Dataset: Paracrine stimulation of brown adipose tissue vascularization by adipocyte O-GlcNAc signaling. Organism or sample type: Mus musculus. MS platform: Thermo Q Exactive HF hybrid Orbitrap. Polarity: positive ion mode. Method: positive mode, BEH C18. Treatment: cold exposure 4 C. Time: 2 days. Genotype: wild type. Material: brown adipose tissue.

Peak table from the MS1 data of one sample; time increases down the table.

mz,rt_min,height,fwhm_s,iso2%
418.7480,11.17,2.0e6,4,-
801.5431,11.17,4.9e5,3,-
86.9532,11.17,3.8e5,2,-
402.7731,11.18,1.1e6,4,-
418.2497,11.18,9.8e5,4,-
134.9966,11.19,1.2e6,3,-
158.0967,11.20,5.0e5,180,-
740.5231,11.21,1.7e6,3,10
762.5040,11.21,3.8e5,4,-
389.7384,11.22,1.1e6,4,-
397.7243,11.22,3.4e5,4,-
125.9864,11.24,9.7e5,23,-
744.5545,11.24,5.7e5,3,-
128.0708,11.24,3.5e5,24,-
431.3891,11.25,6.5e5,3,-
429.3729,11.25,4.6e5,3,-
430.3817,11.25,3.4e5,3,-
133.0348,11.26,5.1e6,93,-
304.2610,11.26,1.6e6,6,-
134.9966,11.26,1.5e6,15,-
165.0912,11.26,7.9e5,3,-
360.3237,11.26,7.5e5,5,-
352.2457,11.26,5.2e5,5,-
131.9616,11.26,4.8e6,17,-
422.7619,11.29,1.9e6,3,-
828.5521,11.29,1.2e6,3,19
430.7479,11.29,5.3e5,4,-
414.7732,11.29,3.7e5,3,-
430.2498,11.29,3.4e5,3,-
806.5697,11.30,4.8e6,4,16
703.5748,11.30,2.9e6,4,10
371.2645,11.30,1.8e6,3,-
725.5571,11.30,6.0e5,4,-
706.5383,11.30,3.8e5,3,-
764.5222,11.34,3.1e6,4,13
401.7384,11.34,1.8e6,4,-
409.7245,11.34,6.5e5,3,-
786.5046,11.34,6.5e5,4,-
409.2263,11.34,3.5e5,3,-
663.4542,11.35,3.1e6,3,11
685.4355,11.35,1.4e6,4,13
832.5862,11.35,8.8e5,4,21
680.4799,11.35,4.0e5,4,-
732.5542,11.36,1.8e6,4,10
385.7541,11.37,5.1e5,3,-
131.9616,11.39,4.4e6,6,-
207.1593,11.39,4.3e6,41,-
790.5381,11.40,3.6e6,4,13
414.7463,11.40,1.7e6,4,-
418.2496,11.40,3.8e5,4,-
410.7619,11.41,1.9e6,4,-
418.7479,11.41,6.3e5,4,-
812.5204,11.41,6.0e5,4,-
422.7325,11.41,4.9e5,4,-
402.7731,11.41,3.6e5,3,-
422.2341,11.41,3.6e5,4,-
804.5517,11.42,1.3e6,4,14
389.7384,11.45,7.0e5,3,-
762.5041,11.45,3.3e5,2,-
134.1177,11.46,4.6e6,13,-
161.0123,11.46,4.2e6,13,-
740.5231,11.46,1.3e6,3,-
808.5855,11.47,1.4e6,4,14
780.5511,11.49,3.8e6,5,12
369.3516,11.50,2.2e6,5,-
406.2496,11.50,1.2e6,5,-
769.5604,11.50,4.8e5,4,-
785.5304,11.50,3.7e5,4,-
406.7479,11.51,2.1e6,5,-
390.7731,11.51,1.5e6,5,-
84.2840,11.51,8.6e5,5,-
777.5428,11.51,7.4e5,4,-
84.2848,11.51,4.9e5,5,-
84.3955,11.51,4.1e5,5,-
766.5378,11.53,1.3e6,4,13
402.7463,11.53,5.2e5,4,-
716.5229,11.56,1.1e6,4,12
125.9864,11.56,8.5e5,5,-
419.7558,11.57,8.2e5,5,-
377.7384,11.57,6.3e5,3,-
411.7697,11.58,3.3e6,4,-
806.5673,11.58,1.8e6,5,13
403.7810,11.58,5.8e5,4,-
419.2576,11.58,5.0e5,5,-
748.5271,11.59,1.2e6,4,14
393.7410,11.59,4.6e5,4,-
131.9616,11.61,4.4e6,9,-
141.9588,11.62,4.7e6,9,-
101.0085,11.62,4.6e6,27,-
742.5387,11.62,3.0e6,4,12
390.7462,11.62,1.5e6,4,-
808.5860,11.62,1.4e6,3,-
764.5200,11.62,6.1e5,4,-
398.7322,11.62,4.5e5,4,-
398.2339,11.62,3.6e5,4,-
423.7698,11.63,3.6e5,4,-
766.5743,11.65,7.2e5,4,-
792.5904,11.65,4.7e5,4,-
774.5433,11.65,4.3e5,5,-
406.7487,11.65,4.0e5,3,-
161.0123,11.67,4.2e6,3,-
402.7463,11.68,4.2e5,3,-
766.5384,11.68,3.9e5,4,-
810.6013,11.69,5.2e5,6,-
746.5103,11.71,3.9e5,3,-
170.1178,11.71,3.2e5,33,-
724.5279,11.72,1.4e6,3,11
381.7409,11.72,8.9e5,4,-
280.2635,11.74,5.6e5,26,-
296.2194,11.74,3.9e5,14,-
128.0708,11.74,3.6e5,9,-
161.0123,11.75,5.0e6,19,-
101.0085,11.75,4.8e6,13,-
304.2610,11.75,1.7e6,15,-
338.3417,11.75,1.3e6,21,-
228.1960,11.75,1.2e6,25,-
347.1253,11.75,1.0e6,25,-
301.1410,11.75,1.0e6,27,-
256.2636,11.75,9.5e5,25,-
613.4803,11.75,8.5e5,5,-
360.3237,11.75,6.3e5,14,-
352.2458,11.75,5.1e5,14,-
241.1775,11.75,4.8e5,35,-
256.0403,11.75,3.9e5,17,-
278.2453,11.75,3.8e5,13,-
284.2948,11.75,3.4e5,24,-
608.5257,11.75,3.3e5,5,-
408.3085,11.75,3.2e5,12,-
125.9864,11.76,1.1e6,26,-
240.1571,11.76,5.1e5,23,-
90.0915,11.78,2.3e6,157,-
172.1334,11.78,9.2e5,34,-
742.5752,11.78,7.0e5,3,-
131.9616,11.79,5.2e6,13,-
141.9588,11.79,4.8e6,21,-
207.1593,11.79,4.2e6,16,-
282.2791,11.79,3.7e6,34,-
750.5428,11.79,4.7e5,4,-
199.1308,11.79,3.2e5,38,-
768.5900,11.80,5.3e5,3,-
394.7488,11.80,4.0e5,5,-
134.9966,11.81,1.5e6,10,-
537.3959,11.81,4.3e5,3,-
133.0348,11.82,4.8e6,45,-
772.5850,11.82,1.9e6,4,10
130.1592,11.82,8.7e5,198,-
405.7698,11.82,8.6e5,4,-
794.5674,11.82,7.7e5,4,-
537.5364,11.85,2.7e6,4,-
559.5177,11.85,2.3e6,3,-
700.5275,11.85,3.8e5,4,-
640.4997,11.85,3.2e5,4,-
99.0418,11.86,3.2e5,38,-
444.7639,11.88,4.8e5,4,-
444.2656,11.88,3.9e5,3,-
436.7777,11.89,2.1e6,4,-
134.9966,11.89,1.6e6,20,-
856.5824,11.89,1.4e6,4,15
744.5909,11.90,1.1e6,5,15
391.7724,11.90,3.4e5,3,-
386.7619,11.91,6.0e5,4,-
639.4962,11.92,6.6e5,4,-
734.5699,11.93,2.5e6,4,10
634.5408,11.93,4.8e5,4,-
756.5511,11.93,4.8e5,4,-
131.9616,11.94,5.1e6,10,-
207.1593,11.94,4.2e6,12,-
731.6066,11.94,4.2e5,3,-
792.5538,11.95,3.6e6,3,14
415.7541,11.95,1.9e6,4,-
814.5362,11.95,7.2e5,3,16
423.2420,11.95,4.4e5,4,-
423.7403,11.96,4.1e5,5,-
391.7809,11.99,4.7e5,5,-
399.7697,12.00,2.6e6,4,-
782.5670,12.00,1.8e6,4,10
407.7559,12.00,6.9e5,4,-
407.2575,12.00,4.4e5,4,-
432.7637,12.05,7.3e5,4,-
432.2654,12.05,5.4e5,4,-
141.9588,12.06,4.3e6,6,-
161.0123,12.06,4.2e6,5,-
424.7776,12.06,2.8e6,4,-
832.5834,12.06,1.6e6,5,13
416.7889,12.06,4.0e5,4,-
131.9616,12.07,4.9e6,9,-
128.0707,12.10,3.4e5,8,-
125.9864,12.11,9.0e5,6,-
207.1593,12.12,4.0e6,6,-
768.5534,12.12,3.4e6,3,12
403.7541,12.12,1.8e6,3,-
790.5360,12.12,6.2e5,4,-
411.7400,12.12,4.4e5,4,-
411.2419,12.12,3.4e5,3,-
836.6162,12.13,3.7e5,5,-
87.3991,12.17,9.4e5,2,-
808.5828,12.18,3.4e6,6,12
420.7637,12.18,2.0e6,6,-
404.7888,12.18,1.6e6,5,-
420.2654,12.18,1.2e6,6,-
805.5744,12.18,8.8e5,5,-
797.5918,12.18,5.7e5,5,-
87.3995,12.18,5.6e5,3,-
87.5101,12.18,5.3e5,5,-
87.3986,12.19,1.1e6,5,-
813.5619,12.19,4.1e5,5,-
744.5544,12.25,2.4e6,5,12
391.7541,12.27,1.4e6,5,-
766.5357,12.27,5.6e5,5,-
399.7399,12.27,4.0e5,4,-
125.9864,12.28,8.4e5,9,-
399.2418,12.28,3.2e5,4,-
101.0085,12.31,4.7e6,32,-
100.1122,12.31,2.6e6,34,-
145.0473,12.31,7.5e5,23,-
776.5591,12.31,3.3e5,5,-
131.9616,12.32,5.0e6,12,-
141.9588,12.32,4.3e6,21,-
352.2458,12.33,5.5e5,21,-
278.2454,12.35,3.6e5,32,-
172.0946,12.37,3.0e6,23,-
115.0368,12.37,1.0e6,22,-
183.1359,12.40,4.1e5,31,-
133.0348,12.42,3.7e6,5,-
834.5993,12.42,6.8e5,5,-
131.9616,12.43,4.9e6,5,-
812.6168,12.43,1.8e6,5,15
425.7855,12.43,9.4e5,5,-
615.4959,12.43,2.2e6,6,8
610.5405,12.43,1.1e6,5,-
316.2340,12.43,3.5e5,5,-
101.0085,12.44,4.6e6,5,-
170.1178,12.48,3.8e5,22,-
752.5588,12.48,3.4e5,4,-
282.2791,12.50,3.9e6,24,-
304.2610,12.50,1.6e6,29,-
279.1016,12.50,1.3e6,39,-
228.1960,12.50,1.2e6,22,-
279.1591,12.50,1.2e6,38,-
360.3237,12.50,7.1e5,22,-
325.1434,12.50,7.1e5,38,-
296.2195,12.50,4.7e5,29,-
241.1775,12.50,4.7e5,31,-
141.0888,12.50,4.6e5,158,-
347.1253,12.51,1.1e6,32,-
301.1410,12.51,1.0e6,32,-
172.1334,12.51,1.0e6,22,-
217.1048,12.51,9.6e5,31,-
256.2636,12.51,9.5e5,38,-
173.0787,12.51,9.3e5,32,-
186.1491,12.51,6.7e5,22,-
157.0838,12.51,6.0e5,26,-
242.2116,12.51,5.8e5,22,-
102.0915,12.51,4.8e5,172,-
657.4860,12.51,3.9e5,5,-
339.3450,12.51,3.6e5,20,-
641.5118,12.52,3.8e6,5,8
636.5564,12.52,1.8e6,4,10
329.2418,12.53,5.8e5,7,-
145.0348,12.59,1.3e6,26,17
103.0060,12.59,1.3e6,15,-
125.9864,12.60,5.1e6,2,-
102.9704,12.60,4.5e6,2,-
159.9824,12.60,1.8e6,3,-
105.0386,12.60,5.6e5,16,-
193.0386,12.61,1.4e6,3,-
119.0191,12.62,3.3e6,21,13
179.0229,12.62,2.9e6,8,-
96.9720,12.62,1.4e6,7,-
102.0093,12.62,1.2e6,8,-
159.9565,12.62,1.1e6,6,-
129.9813,12.62,6.8e5,7,-
179.9030,12.62,6.3e5,8,-
131.0018,12.62,6.2e5,14,-
129.0035,12.62,4.8e5,7,-
151.0454,12.62,4.7e5,11,-
87.9560,12.62,4.6e5,6,-
292.6185,12.62,4.4e5,8,-
219.0542,12.62,4.3e5,9,-
304.6184,12.62,3.8e5,7,-
189.0437,12.62,4.1e6,6,-
203.0594,12.62,4.0e6,6,-
149.9722,12.62,3.8e6,6,-
158.0127,12.62,2.8e6,6,-
246.9439,12.62,2.8e6,4,-
261.9193,12.62,2.8e6,4,-
172.9882,12.62,2.4e6,6,-
232.9283,12.62,1.8e6,5,-
419.7855,12.62,1.7e6,4,-
171.0331,12.62,1.7e6,6,-
70.9806,12.62,1.7e6,6,-
167.0229,12.62,1.4e6,5,-
157.0175,12.62,1.3e6,6,-
134.0355,12.62,1.2e6,7,-
143.9970,12.62,1.2e6,7,-
87.9716,12.62,1.2e6,5,-
194.1155,12.62,9.8e5,7,-
128.9640,12.62,9.5e5,3,-
217.0749,12.62,9.2e5,6,-
88.9911,12.62,8.9e5,5,-
221.0699,12.62,8.9e5,5,-
130.9653,12.62,7.9e5,6,-
162.9894,12.62,7.8e5,16,-
153.0052,12.62,7.4e5,5,-
191.9827,12.62,7.0e5,14,-
92.9498,12.62,7.0e5,5,-
209.0335,12.62,6.4e5,6,-
174.9916,12.62,6.2e5,6,-
279.9298,12.62,5.8e5,4,-
185.0488,12.62,5.5e5,6,-
366.2315,12.62,5.5e5,7,-
235.0855,12.62,5.3e5,6,-
295.1944,12.62,4.8e5,8,-
186.0086,12.62,4.7e5,7,-
207.0543,12.62,4.6e5,5,-
124.9760,12.62,4.6e5,6,-
117.9822,12.62,4.3e5,5,-
204.0192,12.62,4.0e5,5,-
223.0491,12.62,4.0e5,3,-
198.9403,12.62,3.8e5,5,-
120.9810,12.62,3.7e5,2,-
218.0347,12.62,3.6e5,7,-
247.0854,12.62,3.6e5,8,-
138.9896,12.62,3.5e5,6,-
127.9795,12.63,5.0e6,21,-
262.9162,12.63,4.1e6,5,-
160.1811,12.63,3.4e6,10,-
248.9006,12.63,3.1e6,5,-
146.9967,12.63,2.0e6,8,-
247.9037,12.63,1.4e6,4,-
344.8755,12.63,1.1e6,4,-
180.9019,12.63,7.9e5,8,-
228.8948,12.63,7.3e5,5,-
277.8916,12.63,7.2e5,5,-
117.9458,12.63,6.6e5,6,-
240.1571,12.63,5.8e5,32,-
110.0089,12.63,5.7e5,7,-
171.9929,12.63,5.4e5,6,-
245.8654,12.63,5.3e5,5,-
145.9901,12.63,5.2e5,25,-
218.9107,12.63,5.2e5,5,-
250.1779,12.63,5.0e5,7,-
474.8341,12.63,4.0e5,3,-
346.8684,12.63,4.0e5,2,-
264.9544,12.63,3.8e5,3,-
280.9268,12.63,3.8e5,4,-
360.8478,12.63,3.8e5,4,-
136.9543,12.64,4.8e6,2,-
159.9694,12.64,3.2e6,98,-
162.9916,12.64,1.6e6,6,-
100.9320,12.64,9.4e5,21,-
158.9725,12.64,8.9e5,6,-
246.8624,12.64,6.1e5,9,-
256.0403,12.64,5.1e5,30,-
278.8885,12.64,4.9e5,6,-
98.9755,12.64,4.1e5,8,-
363.0994,12.64,3.9e5,7,-
427.7718,12.64,3.8e5,4,-
181.9032,12.65,1.0e6,8,-
146.1654,12.65,7.8e5,6,-
320.2349,12.65,4.7e5,7,-
152.9473,12.65,4.4e5,8,-
245.1150,12.65,4.4e5,15,-
171.9897,12.65,4.4e5,16,-
130.9632,12.66,2.8e6,21,-
139.9635,12.66,2.1e6,20,-
383.7566,12.66,8.3e5,4,-
232.8905,12.66,8.0e5,4,-
170.9781,12.66,7.0e5,17,-
175.0281,12.66,6.3e5,8,-
84.9620,12.66,4.8e5,6,-
84.9459,12.66,4.4e5,9,-
319.1944,12.66,3.8e5,8,-
116.9898,12.66,3.4e5,6,-
184.9858,12.67,1.7e6,15,-
118.9675,12.67,1.6e6,19,-
96.9378,12.67,1.0e6,15,-
101.9647,12.67,8.3e5,16,-
115.9643,12.67,5.8e5,18,-
76.9533,12.67,5.3e5,16,-
119.9754,12.67,4.6e5,18,-
144.9570,12.67,4.4e5,7,-
95.9736,12.67,3.8e5,17,-
135.9567,12.67,3.7e5,6,-
152.9694,12.68,4.1e6,19,-
154.9649,12.68,1.7e6,18,-
603.5235,12.68,6.3e5,5,-
184.9957,12.68,5.0e5,11,-
140.9959,12.68,3.8e5,8,-
110.9569,12.68,3.6e5,9,-
137.9546,12.68,3.4e5,16,-
129.9800,12.68,3.7e6,16,-
116.9483,12.68,3.2e6,10,-
122.9750,12.68,2.8e6,11,-
104.9483,12.68,2.5e6,18,-
89.9612,12.68,2.0e6,16,-
121.9874,12.68,1.9e6,10,-
99.9693,12.68,1.9e6,16,-
587.5493,12.68,1.9e6,5,-
118.9640,12.68,1.8e6,16,-
